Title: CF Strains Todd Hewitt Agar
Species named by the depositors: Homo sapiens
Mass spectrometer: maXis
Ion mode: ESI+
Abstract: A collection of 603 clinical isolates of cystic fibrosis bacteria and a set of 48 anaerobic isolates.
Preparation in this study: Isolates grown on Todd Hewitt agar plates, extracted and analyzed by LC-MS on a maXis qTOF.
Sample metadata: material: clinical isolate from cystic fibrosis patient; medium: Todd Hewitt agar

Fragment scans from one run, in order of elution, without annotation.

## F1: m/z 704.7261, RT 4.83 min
> 33 %: 183.1485 211.1461 245.1136 474.7374 474.7740 583.3240
8–33 %: 226.1551 229.1559 231.1139 455.2560

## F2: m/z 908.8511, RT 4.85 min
> 33 %: 245.1131 344.1812
8–33 %: 345.1831 583.3189 584.3257 638.3602 654.3654 766.4505 767.4461 829.4585

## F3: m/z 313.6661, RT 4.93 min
> 33 %: 188.0446 206.0555 273.1340
8–33 %: 91.0542 133.0750 160.0461 185.0734 213.0669 274.1446 301.1216

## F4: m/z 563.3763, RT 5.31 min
> 33 %: 563.3773
8–33 %: 184.1302 217.0756 226.1186 228.1198 245.9445 308.0539 343.6748 415.1938 422.1411

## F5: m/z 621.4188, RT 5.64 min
> 33 %: 621.4142
8–33 %: 86.0967 175.1305 214.0369 235.0805 276.9719 282.1704 451.4813 453.1428 567.2438

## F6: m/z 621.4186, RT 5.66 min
> 33 %: 621.4173
8–33 %: 116.0716 172.0346 175.0376 195.1083 274.1074 327.1895 349.9414 377.2865 491.0849

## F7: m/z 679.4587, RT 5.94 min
> 33 %: 679.4612
8–33 %: 120.0976 130.9983 185.1642 194.1625 286.0636 395.9177 475.2713 495.4999 651.8700

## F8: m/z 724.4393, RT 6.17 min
> 33 %: 437.1946 438.1973
8–33 %: 439.2010
≤ 8 %: 129.0987 173.8988 242.1832 298.1691 438.2392 453.6660 591.4390

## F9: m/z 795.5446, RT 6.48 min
> 33 %: 795.5391
8–33 %: 117.0911 175.0387 240.9262 473.0781 502.1480 517.2589 596.1636 606.8849 676.5191

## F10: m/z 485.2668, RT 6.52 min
> 33 %: 164.0084 325.2744 445.2354
8–33 %: 120.9654 347.2533 446.2314 483.2638
≤ 8 %: 431.2323 446.0831 456.1616

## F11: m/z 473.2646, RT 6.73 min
> 33 %: 433.2319
8–33 %: 189.0772 203.8082 251.1272 263.0312 313.2723 359.2583 407.1506 415.2184 434.2361

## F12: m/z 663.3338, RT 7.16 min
> 33 %: 663.3323
8–33 %: 95.0966 109.1008 183.2110 239.2284 416.9891 477.2411 519.3892 523.4690 563.2686

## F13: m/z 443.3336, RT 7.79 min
> 33 %: 443.3351
8–33 %: 145.0610 178.1002 212.9162 220.0557 261.2233 266.2109 284.2585 311.1390 338.3227

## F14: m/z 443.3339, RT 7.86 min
> 33 %: 443.3333
8–33 %: 142.1238 176.0632 222.9134 223.0500 283.2671 284.2683 327.2261 399.2423 401.1691

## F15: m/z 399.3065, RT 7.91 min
> 33 %: 399.3066
8–33 %: 155.1101 163.1592 164.9313 165.0565 198.1523 269.0947 296.2942 305.0668 309.2791

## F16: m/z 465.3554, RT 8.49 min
> 33 %: 465.3555
8–33 %: 82.9498 353.2332 368.3581
≤ 8 %: 139.1183 162.0447 186.9436 354.2365 355.2317 463.1855

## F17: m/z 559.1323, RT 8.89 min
> 33 %: 559.1315
8–33 %: 113.0629 133.0842 176.0659 199.1446 251.2319 270.9772 345.2908 369.8719 375.1114

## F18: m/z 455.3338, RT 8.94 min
> 33 %: 455.3331
8–33 %: 168.0401 199.1021 247.1675 292.2974 319.2164 372.1608 395.1865 418.1306 453.3245

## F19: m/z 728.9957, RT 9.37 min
> 33 %: 685.4323 686.4368
8–33 %: 99.0845 176.0655 195.0033 504.6579 537.4788 687.4399 727.4675 728.9966

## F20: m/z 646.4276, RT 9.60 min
> 33 %: 646.4291
8–33 %: 81.0757 151.0352 234.1502 235.1569 242.8490 353.2036 403.2039 509.4618 515.3237

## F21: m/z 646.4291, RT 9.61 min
> 33 %: 646.4244
8–33 %: 207.1399 262.1409 280.1507 459.2615 474.2751 509.4601 534.3066 586.4046 587.4221

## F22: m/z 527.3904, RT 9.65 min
> 33 %: 527.3925
8–33 %: 147.0885 177.1620 284.2981 349.2281 363.3208 471.3578 489.5490 524.3303 525.8427

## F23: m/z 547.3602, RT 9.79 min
> 33 %: 157.0822 413.2639
8–33 %: 58.0450 158.1878 237.0779 301.1388 413.3477 413.4040 414.2679 545.4152

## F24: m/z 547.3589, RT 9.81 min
> 33 %: 157.0826 413.2635
8–33 %: 171.0022 211.1181 227.9091 289.2161 301.1379 302.1425 390.2975 414.2700

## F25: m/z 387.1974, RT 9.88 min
> 33 %: 149.0231
8–33 %: 121.0226 128.9521 167.0343 192.0993 283.1504 384.3320 385.2484 385.2914 387.2003

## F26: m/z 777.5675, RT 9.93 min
> 33 %: 117.0909 777.5638
8–33 %: 175.1339 233.1737 273.0292 313.1979 488.3404 506.3432 607.3884 677.4438

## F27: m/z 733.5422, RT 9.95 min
> 33 %: 733.5438
8–33 %: 151.0152 175.1330 184.0785 194.9991 243.2887 382.2997 412.2612 578.4769 731.4728

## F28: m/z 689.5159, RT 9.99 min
> 33 %: 367.2825 686.4341 689.5198
8–33 %: 157.1569 200.8620 240.9657 395.3052 426.3412 549.4891 551.4625

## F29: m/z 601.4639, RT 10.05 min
> 33 %: 601.4641
8–33 %: 91.0542 217.0199 244.8732 283.1701 334.1561 353.0132 379.2205 459.3173 463.1851

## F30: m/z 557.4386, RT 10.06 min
> 33 %: 557.4374
8–33 %: 87.0493 89.0414 133.0818 175.0332 204.0499 284.8047 369.6651 515.3610
≤ 8 %: 391.3315

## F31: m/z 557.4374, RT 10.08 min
> 33 %: 557.4373
8–33 %: 82.9569 132.9901 515.3186
≤ 8 %: 166.0849 175.1595 237.1577 284.9086 309.2759 554.6450

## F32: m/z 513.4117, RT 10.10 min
> 33 %: 513.4127
≤ 8 %: 176.0636 225.1299 237.8900 256.2646 283.2495 283.2713 284.2648 337.0327 446.1414

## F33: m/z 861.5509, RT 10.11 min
> 33 %: 415.1728 471.2388 527.2988 581.2336 619.2892
8–33 %: 416.1836 472.2462 528.3077 563.2207 637.2982

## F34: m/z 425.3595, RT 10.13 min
> 33 %: 425.3567
8–33 %: 111.0822 123.0412 177.1644 184.8870 184.9776 343.1359 367.1309 390.2344 405.7080

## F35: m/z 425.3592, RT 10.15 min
> 33 %: 425.3590
≤ 8 %: 102.0628 105.0690 109.0966 143.0706 184.8842 239.9606 264.1900 300.0872 370.3106

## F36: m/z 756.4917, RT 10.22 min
> 33 %: 200.1201 203.1263 229.1397 756.4962
8–33 %: 87.0452 117.0929 201.1239 317.2162 750.9993 754.5141

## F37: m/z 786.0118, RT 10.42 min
> 33 %: 87.0435 203.1247 229.1402 243.1556 438.1782 786.0154
8–33 %: 145.0895 185.1131 261.1678 783.5365

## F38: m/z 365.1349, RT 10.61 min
> 33 %: 134.8602 138.9655 149.1375 159.9678 162.0502 168.1173 183.1822 184.9749 193.1058 363.3258

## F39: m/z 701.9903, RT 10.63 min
> 33 %: 563.4995
8–33 %: 186.1196 216.1478 316.2014 563.5623 564.5096 567.0887 698.9477 699.1340 699.4651

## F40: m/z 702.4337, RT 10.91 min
> 33 %: 563.5020 702.4356
8–33 %: 117.0953 203.1294 244.1613 470.2283 481.3155 564.5083 575.2789 698.0416

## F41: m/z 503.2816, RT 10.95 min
> 33 %: 503.2764
8–33 %: 87.0471 135.1186 176.0684 178.8324 199.1326 213.0719 283.0920 457.2736 458.2935

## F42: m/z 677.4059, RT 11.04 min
> 33 %: 677.4073
8–33 %: 117.0840 177.1191 218.9471 298.0446 467.9958 537.4097 542.9586 631.3950 675.5022

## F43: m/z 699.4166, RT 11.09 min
> 33 %: 699.4137
8–33 %: 157.1225 176.0714 205.1422 206.9028 226.9539 243.1531 481.8092 497.8411 563.4923

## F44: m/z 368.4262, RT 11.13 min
> 33 %: 368.4276
8–33 %: 176.0665 324.3217
≤ 8 %: 116.1062 183.1852 197.1306 232.9499 264.8965 266.9908 312.7024

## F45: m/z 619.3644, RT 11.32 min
> 33 %: 619.3635
8–33 %: 169.0956 235.1381 273.1078 275.2704 307.2476 376.3835 477.3279 573.3528 617.3690

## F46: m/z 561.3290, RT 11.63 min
> 33 %: 559.3830 561.3311
8–33 %: 120.0571 141.0694 158.9623 176.0798 177.1313 203.1008 515.3124 559.5286

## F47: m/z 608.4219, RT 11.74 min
> 33 %: 608.4211
8–33 %: 200.9506 216.9272
≤ 8 %: 183.1881 283.2618 296.9981 322.2626 366.4217 404.3028 592.6378

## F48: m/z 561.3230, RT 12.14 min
> 33 %: 559.3830 561.3257
8–33 %: 45.0262 184.8954 242.2852 275.0826 515.3145 515.3831 541.5483 559.5189

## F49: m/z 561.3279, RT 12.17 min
> 33 %: 515.3180 559.3874 561.3279
8–33 %: 90.9808 135.0045 162.0512 203.1776 310.3277 357.1357 558.4410

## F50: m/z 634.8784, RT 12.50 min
> 33 %: 226.9519
8–33 %: 242.8461 247.2150 276.9294 286.2495 298.9734 326.9423 381.0656 495.4439 633.1045

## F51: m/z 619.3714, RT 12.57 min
> 33 %: 619.3683
8–33 %: 107.9685 200.9587 218.9233 227.9523 238.8577 451.9268 473.2997 491.3121 616.1398

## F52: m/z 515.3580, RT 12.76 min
> 33 %: 515.3582
8–33 %: 134.0219 143.0239 158.9646 162.0523 176.0654 177.0649 184.8850 246.0668 246.2508

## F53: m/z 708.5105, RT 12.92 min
> 33 %: 551.3254 607.3893 663.4524
8–33 %: 495.2698 496.2694 552.3280 608.3961 664.4631 665.4618 705.4415

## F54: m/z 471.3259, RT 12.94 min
> 33 %: 471.3268
8–33 %: 116.0584 124.0866 162.0490 188.9490 190.9051 200.9493 282.0768 313.1614 403.2337

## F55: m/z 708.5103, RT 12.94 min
> 33 %: 495.2661 551.3271 552.3268 607.3907 608.3943 663.4526
8–33 %: 496.2719 553.3414 664.4595 665.4597

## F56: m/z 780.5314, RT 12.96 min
> 33 %: 551.3326 607.3893 663.4517
8–33 %: 226.9540 495.2616 496.2641 608.3970 664.4645 665.4575 665.5085

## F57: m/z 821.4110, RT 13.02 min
> 33 %: 685.4382 686.4354
8–33 %: 160.0792 315.0262 495.2588 653.1678 687.4446 703.4316 703.4738 779.0099

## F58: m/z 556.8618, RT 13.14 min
> 33 %: 144.0833 216.9229 226.9551 554.3715 554.4329
8–33 %: 94.1030 158.9622 162.9970 227.9561 418.9894

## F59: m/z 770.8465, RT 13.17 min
> 33 %: 226.9503 430.9123
8–33 %: 111.0907 158.9622 294.9408 362.9238 426.9735 498.8994 701.4006 709.4596

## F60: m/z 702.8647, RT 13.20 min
> 33 %: 226.9512
8–33 %: 158.9646 294.9380 362.9272 430.9161 563.5061 564.5092
≤ 8 %: 90.9758 227.9567 498.9079
